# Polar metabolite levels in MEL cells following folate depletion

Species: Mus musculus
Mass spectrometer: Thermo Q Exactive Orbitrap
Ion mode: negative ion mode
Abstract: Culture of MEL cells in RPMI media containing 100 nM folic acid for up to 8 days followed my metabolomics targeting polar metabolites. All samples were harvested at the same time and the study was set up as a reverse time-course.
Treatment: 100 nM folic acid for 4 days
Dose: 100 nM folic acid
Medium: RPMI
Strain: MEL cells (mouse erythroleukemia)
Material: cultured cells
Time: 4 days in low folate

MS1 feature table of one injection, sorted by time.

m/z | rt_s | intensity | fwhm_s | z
238.871 | 800 | 2.9e4 | 21 | -
235.122 | 800 | 2.8e4 | 19 | -
240.871 | 803 | 4.8e4 | 21 | -
259.468 | 803 | 4.8e4 | 15 | -
312.997 | 803 | 4.4e4 | 11 | -
253.003 | 803 | 4.2e4 | 45 | -
175.017 | 803 | 4.0e4 | 16 | -
365.038 | 803 | 3.7e4 | 34 | -
136.965 | 805 | 3.4e5 | 10 | -
336.879 | 805 | 4.0e4 | 12 | -
314.909 | 805 | 2.8e4 | 12 | -
134.048 | 806 | 5.9e4 | 21 | -
142.999 | 808 | 7.6e4 | 33 | -
257.968 | 808 | 2.5e4 | 78 | -
320.897 | 809 | 4.0e4 | 54 | -
377.501 | 809 | 2.7e4 | 22 | -
125.901 | 812 | 7.2e4 | 16 | -
244.907 | 812 | 2.8e4 | 54 | -
366.516 | 812 | 2.5e4 | 15 | -
347.027 | 814 | 9.6e4 | 22 | 1
134.048 | 814 | 5.1e4 | 7 | -
276.933 | 814 | 4.7e4 | 222 | -
162.961 | 814 | 3.0e4 | 52 | -
226.997 | 815 | 1.1e5 | 86 | -
175.033 | 815 | 5.4e4 | 51 | -
175.032 | 815 | 4.6e4 | 31 | -
228.994 | 815 | 3.6e4 | 54 | -
351.058 | 817 | 9.6e4 | 15 | 1
238.021 | 817 | 7.5e4 | 30 | -
125.900 | 817 | 6.6e4 | 9 | -
136.864 | 817 | 4.7e4 | 28 | -
175.017 | 817 | 4.6e4 | 27 | -
207.013 | 817 | 2.9e4 | 67 | -
101.025 | 818 | 3.6e5 | 21 | -
132.868 | 818 | 1.6e5 | 33 | -
177.029 | 818 | 8.7e4 | 39 | -
223.799 | 818 | 2.5e4 | 25 | -
134.865 | 820 | 1.0e5 | 27 | -
204.914 | 820 | 6.0e4 | 57 | -
244.167 | 820 | 2.5e4 | 19 | -
537.980 | 821 | 5.4e4 | 16 | -
559.951 | 821 | 4.1e4 | 18 | -
257.925 | 821 | 2.8e4 | 80 | -
188.940 | 823 | 1.0e5 | 61 | -
279.471 | 823 | 9.8e4 | 16 | 2
134.048 | 823 | 6.1e4 | 9 | -
114.937 | 823 | 3.6e4 | 53 | -
90.972 | 826 | 4.1e5 | 43 | -
153.113 | 827 | 2.1e5 | 19 | -
145.099 | 827 | 1.3e5 | 19 | -
306.168 | 827 | 3.4e4 | 22 | -
125.900 | 829 | 6.8e4 | 18 | -
208.935 | 829 | 6.7e4 | 62 | -
110.025 | 832 | 2.7e5 | 37 | -
228.933 | 832 | 6.1e4 | 55 | -
326.189 | 832 | 3.3e4 | 99 | -
209.010 | 832 | 2.8e4 | 15 | -
246.931 | 832 | 2.8e4 | 46 | -
258.922 | 835 | 9.6e4 | 266 | -
180.959 | 835 | 4.4e4 | 55 | -
222.916 | 836 | 7.0e4 | 57 | -
516.968 | 836 | 5.7e4 | 19 | -
314.887 | 836 | 3.8e4 | 52 | -
101.025 | 838 | 3.4e5 | 13 | -
117.020 | 838 | 2.7e5 | 15 | -
538.937 | 838 | 4.0e4 | 18 | -
262.909 | 838 | 2.6e4 | 55 | -
220.937 | 839 | 3.8e4 | 54 | -
288.476 | 839 | 2.7e4 | 15 | -
298.915 | 841 | 5.3e4 | 60 | -
125.900 | 842 | 5.8e4 | 19 | -
272.884 | 842 | 4.7e4 | 25 | -
289.021 | 850 | 3.7e5 | 16 | 1
210.932 | 850 | 3.0e4 | 63 | -
125.900 | 851 | 4.8e4 | 21 | -
310.903 | 851 | 3.3e4 | 41 | -
94.978 | 851 | 2.9e4 | 18 | -
254.016 | 853 | 3.2e5 | 98 | -
335.027 | 853 | 3.5e4 | 34 | -
147.067 | 853 | 2.9e4 | 76 | -
105.020 | 854 | 2.2e5 | 56 | -
175.017 | 854 | 3.4e4 | 31 | -
251.053 | 854 | 3.0e4 | 28 | -
233.155 | 854 | 2.9e4 | 109 | -
231.063 | 854 | 2.5e4 | 32 | -
101.025 | 855 | 3.9e5 | 47 | -
110.025 | 855 | 2.9e5 | 40 | -
235.079 | 855 | 1.5e5 | 29 | -
188.021 | 855 | 3.0e4 | 26 | -
373.067 | 855 | 2.8e4 | 26 | -
173.046 | 855 | 2.7e4 | 111 | -
121.030 | 857 | 1.6e5 | 115 | -
257.087 | 857 | 4.4e4 | 26 | -
309.173 | 857 | 2.9e4 | 198 | -
211.098 | 857 | 2.8e4 | 133 | -
95.980 | 858 | 2.4e5 | 26 | -
154.948 | 858 | 2.0e5 | 52 | -
232.925 | 858 | 1.8e5 | 44 | -
173.958 | 858 | 1.4e5 | 46 | -
236.005 | 858 | 1.2e5 | 41 | -
178.060 | 858 | 1.1e5 | 25 | -
138.094 | 858 | 8.6e4 | 21 | -
258.083 | 858 | 8.3e4 | 23 | -
271.082 | 858 | 4.4e4 | 23 | -
543.311 | 858 | 3.3e4 | 13 | -
407.146 | 858 | 2.9e4 | 22 | -
236.101 | 858 | 2.4e4 | 15 | -
369.199 | 860 | 4.5e5 | 18 | -
293.177 | 860 | 4.2e5 | 510 | 1
117.020 | 860 | 3.2e5 | 195 | -
135.030 | 860 | 2.5e5 | 31 | -
237.125 | 860 | 1.6e5 | 517 | 1
156.078 | 860 | 1.5e5 | 19 | -
521.329 | 860 | 1.5e5 | 13 | 1
288.968 | 860 | 1.4e5 | 16 | 2
229.062 | 860 | 1.4e5 | 25 | 1
211.061 | 860 | 7.4e4 | 28 | -
301.052 | 860 | 6.5e4 | 34 | -
251.016 | 860 | 5.8e4 | 31 | -
251.095 | 860 | 5.4e4 | 22 | -
190.036 | 860 | 4.6e4 | 76 | -
565.296 | 860 | 4.0e4 | 15 | -
127.999 | 860 | 3.8e4 | 19 | -
221.155 | 860 | 3.3e4 | 135 | -
111.009 | 861 | 3.5e5 | 82 | -
347.217 | 861 | 3.1e5 | 16 | 1
174.102 | 861 | 2.3e5 | 21 | 1
96.978 | 861 | 1.8e5 | 70 | -
213.085 | 861 | 1.1e5 | 25 | -
391.182 | 861 | 8.5e4 | 21 | 1
205.095 | 861 | 6.7e4 | 25 | -
134.048 | 861 | 6.3e4 | 61 | -
357.226 | 861 | 5.3e4 | 16 | -
578.944 | 861 | 4.6e4 | 16 | -
279.070 | 861 | 3.6e4 | 31 | -
148.034 | 861 | 3.4e4 | 46 | -
233.925 | 861 | 3.0e4 | 43 | -
281.152 | 861 | 3.0e4 | 86 | -
277.984 | 861 | 2.7e4 | 18 | -
505.979 | 863 | 1.1e5 | 13 | -
379.208 | 863 | 7.6e4 | 16 | -
556.976 | 863 | 7.3e4 | 16 | -
163.025 | 863 | 4.8e4 | 141 | -
253.078 | 863 | 4.5e4 | 29 | -
239.141 | 863 | 4.3e4 | 129 | -
531.337 | 863 | 3.7e4 | 12 | -
385.164 | 863 | 2.7e4 | 19 | -
485.028 | 863 | 2.6e4 | 23 | -
242.177 | 863 | 2.4e4 | 46 | -
370.204 | 864 | 7.2e4 | 16 | -
295.035 | 864 | 5.6e4 | 29 | -
173.115 | 864 | 4.3e4 | 19 | -
385.174 | 864 | 2.8e4 | 18 | -
182.110 | 866 | 7.2e4 | 21 | -
252.486 | 866 | 7.0e4 | 16 | -
279.471 | 866 | 4.7e4 | 16 | -
208.986 | 866 | 3.1e4 | 35 | -
174.963 | 866 | 3.1e4 | 22 | -
174.955 | 867 | 9.4e4 | 46 | -
125.900 | 867 | 5.0e4 | 33 | -
537.980 | 867 | 4.4e4 | 37 | -
559.950 | 867 | 3.3e4 | 36 | -
359.982 | 867 | 2.6e4 | 19 | -
475.164 | 867 | 2.5e4 | 21 | -
319.050 | 869 | 2.7e4 | 32 | -
95.980 | 872 | 2.1e5 | 7 | -
90.972 | 873 | 4.1e5 | 10 | -
255.019 | 873 | 2.9e4 | 82 | -
347.027 | 875 | 4.0e4 | 19 | -
236.954 | 875 | 3.1e4 | 72 | -
313.932 | 876 | 1.4e5 | 36 | -
135.030 | 878 | 2.1e5 | 25 | -
175.018 | 878 | 2.6e4 | 16 | -
235.954 | 879 | 2.7e5 | 249 | -
116.929 | 880 | 1.5e5 | 56 | -
185.112 | 883 | 2.5e4 | 146 | -
125.901 | 886 | 4.0e4 | 27 | -
110.025 | 889 | 2.5e5 | 15 | -
90.972 | 891 | 3.8e5 | 12 | -
116.929 | 894 | 3.6e5 | 44 | -
96.978 | 894 | 1.4e5 | 9 | -
505.991 | 897 | 2.5e4 | 74 | -
134.048 | 901 | 4.8e4 | 6 | -
89.025 | 903 | 5.4e5 | 6 | -
90.972 | 904 | 3.8e5 | 14 | -
110.025 | 906 | 2.6e5 | 17 | -
272.884 | 906 | 2.1e5 | 204 | -
105.020 | 906 | 1.9e5 | 41 | -
112.938 | 906 | 5.0e4 | 14 | -
101.025 | 907 | 3.0e5 | 18 | -
122.968 | 907 | 1.5e5 | 299 | -
134.048 | 907 | 5.9e4 | 15 | -
350.862 | 909 | 4.0e4 | 193 | -
121.030 | 914 | 1.4e5 | 29 | -
110.025 | 915 | 2.7e5 | 14 | -
120.973 | 915 | 1.3e5 | 139 | -
89.025 | 917 | 5.3e5 | 20 | -
88.041 | 917 | 1.2e5 | 75 | -
90.972 | 918 | 3.8e5 | 20 | -
95.980 | 918 | 1.9e5 | 38 | -
